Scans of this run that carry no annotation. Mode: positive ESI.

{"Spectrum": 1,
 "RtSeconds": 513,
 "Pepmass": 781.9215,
 "mzs": [56.052, 70.069, 72.084, 84.084, 86.098, 87.058, 104.059, 129.115, 149.081, 187.151, 195.127, 199.136, 229.088, 243.099, 260.112, 298.224, 373.198, 445.245, 471.827, 539.415, 615.610, 617.907, 682.656, 682.913, 683.420, 725.960, 729.205, 729.315, 729.429, 732.906, 733.367, 761.948, 778.563, 779.810, 780.003, 780.187],
 "intensities": [40, 60, 40, 40, 60, 40, 80, 40, 40, 40, 40, 40, 40, 40, 100, 40, 40, 40, 20, 40, 40, 40, 60, 40, 40, 40, 100, 40, 40, 40, 40, 40, 40, 40, 40, 40]}

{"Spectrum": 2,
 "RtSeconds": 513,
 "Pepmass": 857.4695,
 "mzs": [70.069, 72.083, 86.098, 102.057, 229.129, 260.119, 481.297, 602.369, 603.387, 635.402, 635.735, 636.068, 678.418, 678.751, 679.081, 781.491, 781.817, 782.010, 782.489, 817.109, 817.230, 817.354, 817.471, 817.607, 817.736, 820.217, 825.672, 827.963, 828.125, 828.283, 831.485, 833.606, 833.975, 854.962, 855.706, 855.809],
 "intensities": [10, 18, 16, 10, 10, 16, 10, 13, 10, 10, 10, 10, 20, 30, 16, 6, 100, 13, 6, 13, 16, 42, 27, 38, 6, 6, 6, 13, 10, 6, 10, 6, 10, 10, 13, 10]}

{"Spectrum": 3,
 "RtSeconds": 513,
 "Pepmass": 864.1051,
 "mzs": [817.487, 857.405, 857.607, 857.804],
 "intensities": [7, 100, 66, 7]}

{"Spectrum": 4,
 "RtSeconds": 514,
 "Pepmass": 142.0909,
 "mzs": [42.948, 44.052, 45.045, 47.935, 48.896, 49.005, 52.074, 53.016, 54.036, 54.902, 58.066, 58.961, 60.048, 60.935, 61.996, 65.968, 68.067, 68.986, 71.018, 83.000, 84.004, 86.863, 88.946, 93.056, 93.957, 96.085, 97.043, 98.132, 98.985, 100.100, 101.133, 106.996, 107.976, 109.060, 118.117, 122.018],
 "intensities": [43, 100, 50, 43, 43, 43, 43, 43, 43, 43, 43, 43, 43, 43, 43, 43, 43, 43, 43, 43, 43, 43, 43, 43, 43, 43, 43, 43, 43, 43, 43, 43, 43, 43, 50, 50]}

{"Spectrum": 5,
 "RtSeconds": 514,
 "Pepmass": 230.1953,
 "mzs": [45.996, 47.055, 55.057, 58.068, 69.075, 70.065, 72.084, 73.010, 82.069, 84.081, 85.915, 86.100, 95.093, 96.045, 98.101, 98.978, 99.902, 100.078, 107.069, 110.103, 112.094, 113.044, 135.124, 142.087, 142.884, 143.148, 144.106, 147.809, 164.993, 167.076, 168.879, 170.006, 173.996, 174.130, 174.800, 220.077],
 "intensities": [5, 5, 11, 5, 5, 11, 5, 5, 45, 48, 5, 5, 5, 5, 22, 5, 5, 16, 5, 5, 5, 5, 5, 100, 11, 5, 16, 5, 5, 5, 5, 5, 5, 5, 5, 5]}

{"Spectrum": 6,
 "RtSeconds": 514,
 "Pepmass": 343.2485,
 "mzs": [47.918, 49.027, 58.067, 69.071, 70.071, 84.083, 85.060, 97.026, 98.098, 100.080, 103.049, 113.842, 128.073, 133.994, 139.172, 142.094, 156.066, 169.140, 172.950, 179.135, 180.075, 183.115, 185.050, 186.836, 201.122, 201.924, 215.157, 217.165, 231.967, 238.782, 240.235, 266.006, 272.108, 285.003, 334.895, 343.245],
 "intensities": [11, 11, 38, 13, 13, 25, 13, 13, 13, 25, 13, 13, 63, 13, 13, 13, 25, 25, 25, 13, 13, 13, 13, 13, 13, 13, 13, 13, 13, 13, 13, 13, 13, 13, 13, 100]}

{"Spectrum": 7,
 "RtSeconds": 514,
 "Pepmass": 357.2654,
 "mzs": [58.064, 60.082, 70.067, 72.082, 84.083, 101.107, 124.077, 129.107, 142.089, 152.073, 156.105, 168.098, 170.087, 173.133, 179.124, 207.118, 224.146, 229.158, 242.158, 270.183, 280.170, 298.189, 357.263],
 "intensities": [1, 2, 13, 19, 21, 3, 9, 1, 18, 5, 1, 1, 4, 2, 1, 2, 1, 21, 7, 3, 1, 4, 100]}

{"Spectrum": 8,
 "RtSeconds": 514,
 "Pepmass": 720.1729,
 "mzs": [70.069, 72.082, 84.084, 124.080, 142.089, 152.075, 168.096, 179.122, 224.140, 229.167, 242.153, 270.183, 298.189, 357.261],
 "intensities": [4, 7, 7, 7, 7, 4, 4, 4, 4, 9, 4, 4, 4, 100]}

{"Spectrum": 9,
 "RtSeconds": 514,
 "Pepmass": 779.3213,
 "mzs": [70.067, 72.085, 86.102, 102.056, 104.057, 110.074, 120.087, 183.120, 201.130, 229.131, 260.114, 265.289, 312.747, 340.162, 373.184, 559.679, 593.040, 597.062, 602.365, 602.700, 619.315, 635.380, 656.722, 669.083, 682.402, 682.656, 682.902, 726.308, 726.418, 726.535, 726.660, 726.766, 726.876, 726.982, 738.883, 740.975],
 "intensities": [51, 100, 34, 68, 51, 34, 34, 34, 51, 51, 84, 34, 17, 34, 34, 34, 34, 34, 34, 68, 34, 51, 34, 34, 34, 51, 51, 34, 51, 51, 51, 68, 34, 34, 34, 34]}

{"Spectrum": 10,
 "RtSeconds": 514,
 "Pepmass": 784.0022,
 "mzs": [70.066, 199.938, 204.065, 210.827, 229.131, 233.270, 243.092, 259.903, 260.103, 261.183, 282.095, 290.108, 299.900, 306.704, 314.217, 375.179, 430.888, 435.184, 437.903, 447.058, 448.500, 459.324, 461.399, 463.197, 468.882, 470.670, 489.033, 490.009, 492.267, 631.546, 703.235, 726.547, 726.755, 777.814, 779.437, 779.735],
 "intensities": [67, 33, 33, 33, 33, 33, 33, 33, 67, 33, 33, 33, 33, 33, 33, 33, 33, 33, 33, 33, 33, 33, 33, 33, 33, 33, 33, 33, 33, 67, 67, 67, 67, 67, 100, 67]}

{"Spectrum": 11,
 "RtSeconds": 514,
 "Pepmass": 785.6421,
 "mzs": [59.012, 119.934, 121.979, 156.905, 189.930, 198.063, 242.858, 344.102, 360.258, 382.964, 385.219, 395.381, 407.259, 443.698, 446.212, 463.036, 524.087, 527.722, 528.310, 548.781, 556.900, 557.095, 573.181, 672.307, 682.652, 688.005, 688.407, 712.688, 716.272, 730.381, 731.381, 733.499, 734.969, 768.151, 770.381, 783.728],
 "intensities": [50, 50, 50, 50, 50, 50, 50, 50, 50, 100, 50, 50, 50, 50, 50, 50, 50, 50, 100, 50, 50, 50, 50, 50, 50, 50, 50, 50, 50, 50, 50, 50, 50, 50, 50, 100]}

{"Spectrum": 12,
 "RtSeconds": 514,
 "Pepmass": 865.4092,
 "mzs": [41.039, 70.066, 339.245, 341.194, 439.165, 451.497, 467.283, 471.253, 473.794, 485.016, 489.723, 494.552, 497.466, 498.752, 503.462, 505.147, 509.693, 510.826, 511.220, 521.885, 523.743, 528.895, 531.279, 536.416, 541.006, 543.585, 545.139, 546.837, 552.867, 559.366, 563.996, 701.399, 776.717, 783.834, 785.720, 857.001],
 "intensities": [100, 100, 50, 100, 50, 100, 50, 50, 50, 50, 50, 50, 50, 50, 50, 50, 50, 50, 50, 50, 50, 50, 50, 50, 50, 50, 50, 50, 50, 50, 50, 100, 100, 100, 100, 100]}

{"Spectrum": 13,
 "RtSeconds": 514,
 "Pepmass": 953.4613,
 "mzs": [86.096, 120.084, 144.976, 187.149, 260.126, 346.087, 360.253, 372.798, 373.205, 377.210, 380.122, 382.216, 383.244, 383.398, 385.741, 418.705, 419.243, 421.196, 633.345, 647.800, 680.355, 784.137, 784.361, 785.377, 785.546, 789.739, 790.008, 800.196, 813.553, 852.305, 854.522, 862.445, 865.411, 865.597, 947.146, 953.462],
 "intensities": [67, 67, 67, 67, 67, 33, 33, 33, 67, 33, 33, 33, 33, 33, 33, 33, 33, 33, 33, 67, 67, 33, 33, 33, 33, 33, 33, 33, 33, 67, 67, 67, 100, 67, 67, 100]}

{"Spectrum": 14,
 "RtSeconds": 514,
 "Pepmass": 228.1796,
 "mzs": [51.940, 56.914, 66.069, 67.943, 68.952, 70.067, 72.068, 84.084, 85.082, 85.864, 86.097, 87.041, 90.949, 93.059, 95.067, 96.049, 98.101, 101.907, 103.003, 107.078, 110.039, 111.068, 113.086, 113.947, 117.118, 118.113, 123.071, 124.080, 124.831, 126.072, 127.096, 129.064, 135.021, 137.045, 138.052, 204.087],
 "intensities": [33, 67, 33, 67, 33, 100, 33, 33, 33, 33, 67, 33, 33, 33, 100, 33, 67, 33, 67, 33, 33, 33, 33, 33, 33, 33, 33, 33, 33, 33, 33, 33, 67, 33, 33, 67]}

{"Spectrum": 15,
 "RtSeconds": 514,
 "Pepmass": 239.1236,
 "mzs": [72.082, 84.083, 87.048, 91.066, 98.983, 102.943, 109.075, 110.046, 111.043, 112.139, 112.948, 117.052, 118.921, 119.843, 120.033, 120.948, 121.076, 122.088, 123.057, 125.059, 126.062, 126.993, 133.083, 135.122, 136.935, 137.159, 137.943, 138.967, 147.058, 179.145, 180.173, 182.061, 182.972, 193.120, 194.109, 196.157],
 "intensities": [40, 40, 40, 40, 100, 20, 20, 20, 20, 20, 20, 20, 20, 20, 20, 20, 20, 20, 40, 20, 40, 20, 20, 40, 40, 20, 20, 40, 20, 20, 20, 20, 20, 40, 20, 20]}

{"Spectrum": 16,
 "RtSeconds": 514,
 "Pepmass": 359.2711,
 "mzs": [58.068, 70.067, 72.085, 73.086, 84.081, 92.926, 124.079, 129.104, 136.081, 141.898, 142.094, 143.097, 145.047, 151.127, 152.075, 153.075, 154.090, 156.087, 157.116, 162.091, 166.852, 168.013, 170.085, 172.088, 174.137, 175.129, 176.127, 184.080, 185.084, 188.206, 188.837, 190.013, 192.084, 231.169, 283.094, 354.398],
 "intensities": [23, 23, 23, 23, 73, 23, 47, 23, 12, 23, 35, 23, 12, 12, 12, 12, 12, 12, 12, 12, 12, 12, 12, 12, 12, 12, 12, 100, 91, 12, 12, 12, 12, 23, 23, 23]}

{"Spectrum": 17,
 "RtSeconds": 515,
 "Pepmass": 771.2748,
 "mzs": [86.098, 104.057, 229.865, 275.249, 276.292, 279.103, 284.927, 287.993, 291.301, 300.188, 319.054, 355.136, 357.181, 357.359, 359.141, 359.277, 368.154, 369.430, 373.208, 374.077, 377.065, 383.877, 394.267, 395.758, 403.286, 404.230, 405.417, 410.046, 417.869, 419.047, 419.810, 421.669, 422.859, 425.038, 673.117, 687.684],
 "intensities": [100, 100, 50, 50, 50, 50, 50, 50, 50, 100, 100, 50, 100, 50, 50, 100, 50, 50, 50, 50, 50, 50, 50, 50, 50, 100, 50, 50, 50, 50, 50, 50, 50, 50, 100, 100]}

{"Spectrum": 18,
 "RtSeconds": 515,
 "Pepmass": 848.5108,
 "mzs": [218.102, 256.120, 261.706, 268.338, 268.909, 273.898, 275.272, 281.257, 285.955, 288.315, 304.094, 306.065, 430.392, 431.080, 431.334, 433.816, 435.814, 436.290, 436.654, 450.425, 458.505, 465.028, 525.110, 587.189, 587.574, 592.814, 594.389, 594.890, 629.679, 771.091, 771.192, 771.415, 771.633, 787.852, 837.932, 848.514],
 "intensities": [33, 33, 33, 33, 67, 33, 33, 33, 33, 33, 67, 67, 33, 33, 67, 33, 33, 33, 33, 33, 33, 33, 67, 67, 33, 33, 33, 33, 67, 100, 67, 67, 67, 67, 67, 67]}

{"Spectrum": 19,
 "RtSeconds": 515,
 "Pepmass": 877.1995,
 "mzs": [70.065, 86.098, 319.988, 330.253, 332.745, 337.905, 339.188, 340.037, 340.341, 342.176, 342.943, 344.155, 365.355, 371.199, 373.982, 375.364, 377.740, 380.983, 381.741, 382.024, 382.862, 385.790, 473.791, 486.131, 550.923, 680.671, 680.891, 682.737, 689.595, 699.224, 733.750, 771.274, 771.774, 848.310, 848.531, 859.929],
 "intensities": [100, 100, 50, 50, 50, 50, 50, 50, 50, 50, 50, 50, 50, 50, 50, 50, 50, 50, 50, 50, 50, 100, 100, 100, 100, 50, 50, 50, 50, 100, 100, 100, 100, 100, 100, 100]}

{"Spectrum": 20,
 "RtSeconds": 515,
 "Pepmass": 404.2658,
 "mzs": [58.066, 70.066, 72.082, 75.092, 97.036, 102.056, 112.053, 115.063, 120.058, 123.060, 134.964, 137.848, 150.121, 156.163, 161.160, 163.095, 166.894, 167.032, 169.108, 184.090, 187.111, 188.114, 206.061, 224.972, 258.189, 259.197, 281.060, 289.154, 298.153, 316.161, 332.149, 333.143, 339.211, 369.236, 387.239, 404.270],
 "intensities": [7, 18, 20, 7, 7, 7, 100, 5, 5, 5, 5, 5, 5, 5, 5, 5, 5, 7, 7, 7, 7, 7, 9, 7, 9, 34, 9, 7, 7, 30, 7, 12, 9, 7, 32, 26]}

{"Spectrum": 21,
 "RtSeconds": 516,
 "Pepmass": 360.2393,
 "mzs": [72.084, 85.030, 86.098, 88.042, 114.966, 115.847, 116.054, 117.118, 123.093, 124.954, 125.895, 127.041, 129.144, 130.091, 136.076, 138.061, 143.929, 164.939, 172.952, 173.097, 184.078, 185.083, 186.084, 214.970, 223.867, 224.249, 226.086, 229.284, 240.932, 254.127, 271.152, 272.139, 289.171, 300.929, 325.206, 343.212],
 "intensities": [89, 25, 25, 25, 16, 16, 25, 16, 16, 16, 16, 32, 25, 16, 16, 16, 16, 25, 25, 41, 41, 55, 50, 32, 16, 16, 16, 16, 25, 32, 25, 100, 41, 25, 25, 75]}

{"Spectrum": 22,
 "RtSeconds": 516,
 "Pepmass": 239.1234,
 "mzs": [40.008, 42.017, 46.060, 83.045, 83.992, 98.979, 104.017, 108.972, 122.088, 127.065, 127.906, 132.830, 145.865, 148.040, 157.025, 161.034, 165.071, 165.970, 166.107, 169.188, 170.162, 170.826, 172.871, 177.887, 178.106, 178.882, 180.916, 181.214, 182.203, 182.868, 184.040, 184.221, 191.213, 193.106, 203.044, 221.164],
 "intensities": [25, 25, 25, 25, 25, 100, 25, 25, 25, 25, 25, 25, 25, 25, 25, 25, 25, 21, 25, 25, 21, 21, 21, 21, 21, 21, 21, 25, 21, 21, 21, 21, 25, 25, 25, 25]}

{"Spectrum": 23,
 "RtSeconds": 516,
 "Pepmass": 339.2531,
 "mzs": [48.033, 59.007, 84.048, 86.098, 91.045, 115.085, 126.919, 130.072, 136.933, 142.086, 147.064, 151.918, 152.865, 154.094, 156.082, 160.084, 161.832, 162.985, 167.085, 168.047, 181.025, 182.948, 184.080, 194.154, 213.103, 214.027, 218.938, 226.021, 232.123, 237.840, 240.154, 243.783, 246.113, 251.161, 280.175, 339.253],
 "intensities": [20, 20, 20, 40, 20, 20, 20, 20, 20, 40, 20, 20, 20, 20, 40, 20, 20, 20, 20, 20, 20, 20, 100, 20, 20, 20, 20, 20, 20, 20, 20, 20, 20, 20, 40, 40]}

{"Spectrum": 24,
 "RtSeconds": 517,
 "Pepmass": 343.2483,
 "mzs": [42.995, 57.063, 58.066, 60.082, 70.066, 82.069, 84.084, 85.056, 100.078, 128.076, 129.109, 131.095, 136.953, 138.061, 140.907, 141.116, 143.889, 144.932, 146.810, 154.078, 155.122, 156.070, 163.930, 164.851, 165.068, 170.837, 172.949, 173.946, 179.128, 215.143, 240.244, 242.156, 266.163, 289.288, 335.670, 343.251],
 "intensities": [8, 8, 33, 20, 20, 8, 52, 8, 22, 88, 8, 8, 4, 8, 4, 4, 4, 4, 8, 8, 8, 30, 8, 8, 8, 4, 8, 4, 8, 22, 12, 8, 8, 8, 8, 100]}

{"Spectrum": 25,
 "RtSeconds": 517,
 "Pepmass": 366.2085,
 "mzs": [70.065, 86.097, 102.054, 128.074, 136.137, 136.989, 141.136, 143.040, 145.066, 145.873, 145.999, 147.082, 148.907, 152.060, 153.033, 164.072, 165.990, 170.002, 172.079, 174.819, 174.947, 176.895, 178.820, 179.141, 181.216, 189.135, 252.079, 253.167, 258.275, 259.177, 262.940, 288.939, 298.134, 301.697, 306.956, 343.241],
 "intensities": [50, 100, 50, 75, 25, 25, 25, 25, 25, 25, 25, 50, 25, 50, 25, 25, 25, 25, 25, 25, 25, 25, 25, 25, 25, 50, 25, 25, 25, 25, 50, 50, 25, 25, 50, 75]}

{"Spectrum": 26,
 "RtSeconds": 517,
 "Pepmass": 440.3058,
 "mzs": [159.161, 169.210, 170.032, 171.952, 177.872, 178.024, 183.199, 187.094, 211.040, 211.947, 212.826, 213.054, 221.158, 227.788, 229.904, 230.015, 231.081, 233.006, 233.760, 235.206, 236.110, 238.007, 238.867, 242.105, 294.715, 340.681, 360.120, 361.294, 362.377, 362.896, 364.249, 364.410, 367.330, 367.868, 368.014, 368.343],
 "intensities": [50, 50, 50, 50, 50, 50, 50, 100, 50, 50, 50, 50, 50, 50, 50, 50, 50, 50, 50, 50, 50, 50, 100, 50, 100, 100, 50, 50, 50, 50, 50, 50, 50, 50, 50, 50]}

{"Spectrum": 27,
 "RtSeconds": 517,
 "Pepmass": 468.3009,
 "mzs": [55.981, 56.926, 136.068, 137.078, 139.119, 144.122, 149.118, 150.852, 151.068, 152.058, 153.996, 155.062, 156.038, 158.050, 179.064, 180.914, 215.970, 222.144, 223.016, 224.230, 225.894, 258.777, 261.126, 270.336, 283.109, 288.151, 290.158, 295.106, 295.282, 295.683, 337.162, 339.250, 348.087, 380.358, 428.974, 440.289],
 "intensities": [25, 25, 100, 25, 25, 25, 25, 25, 25, 50, 25, 25, 25, 25, 50, 50, 25, 25, 25, 25, 25, 50, 25, 50, 25, 25, 25, 25, 25, 25, 50, 50, 50, 50, 50, 50]}

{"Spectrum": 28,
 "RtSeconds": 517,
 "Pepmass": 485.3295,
 "mzs": [70.068, 72.085, 84.085, 110.070, 122.069, 124.082, 129.104, 142.091, 142.953, 169.100, 221.219, 256.141, 280.175, 337.206, 339.248, 346.098, 357.256, 386.249, 409.216, 426.254, 468.311, 485.327],
 "intensities": [1, 2, 1, 1, 1, 1, 1, 2, 1, 1, 1, 1, 2, 1, 6, 1, 2, 1, 1, 3, 1, 100]}

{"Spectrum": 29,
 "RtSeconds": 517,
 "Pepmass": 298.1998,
 "mzs": [136.935, 148.091, 165.095, 166.102, 178.104, 193.114, 194.098, 195.131, 239.121],
 "intensities": [4, 5, 14, 23, 27, 100, 9, 8, 90]}

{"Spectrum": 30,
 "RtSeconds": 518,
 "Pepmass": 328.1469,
 "mzs": [57.070, 70.068, 72.080, 88.041, 95.091, 97.067, 98.991, 111.085, 115.079, 120.082, 121.104, 122.099, 130.057, 138.061, 149.106, 156.068, 162.059, 163.037, 164.112, 165.093, 166.097, 173.104, 175.094, 178.102, 180.070, 193.120, 198.081, 208.143, 209.125, 218.126, 236.138, 239.121, 254.143, 257.068, 292.192, 310.215],
 "intensities": [95, 20, 33, 20, 13, 13, 55, 13, 13, 26, 20, 13, 13, 26, 20, 20, 13, 13, 20, 13, 13, 13, 13, 20, 26, 33, 20, 20, 20, 20, 26, 100, 33, 68, 20, 33]}

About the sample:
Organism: Homo sapiens
Instrument: ABI Sciex 6600 TripleTOF
Preparation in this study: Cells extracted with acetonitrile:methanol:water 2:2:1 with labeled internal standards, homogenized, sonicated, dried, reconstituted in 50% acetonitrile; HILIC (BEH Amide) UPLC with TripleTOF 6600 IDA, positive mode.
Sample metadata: strain: MCF-7; genotype: YEATS4 knockdown; material: breast cancer cells; chromatography: Reversed phase; ACQUITY UPLC BEH Amide (100 x 2.1mm,1.7um); sample source: MCF-7 cell
Dataset: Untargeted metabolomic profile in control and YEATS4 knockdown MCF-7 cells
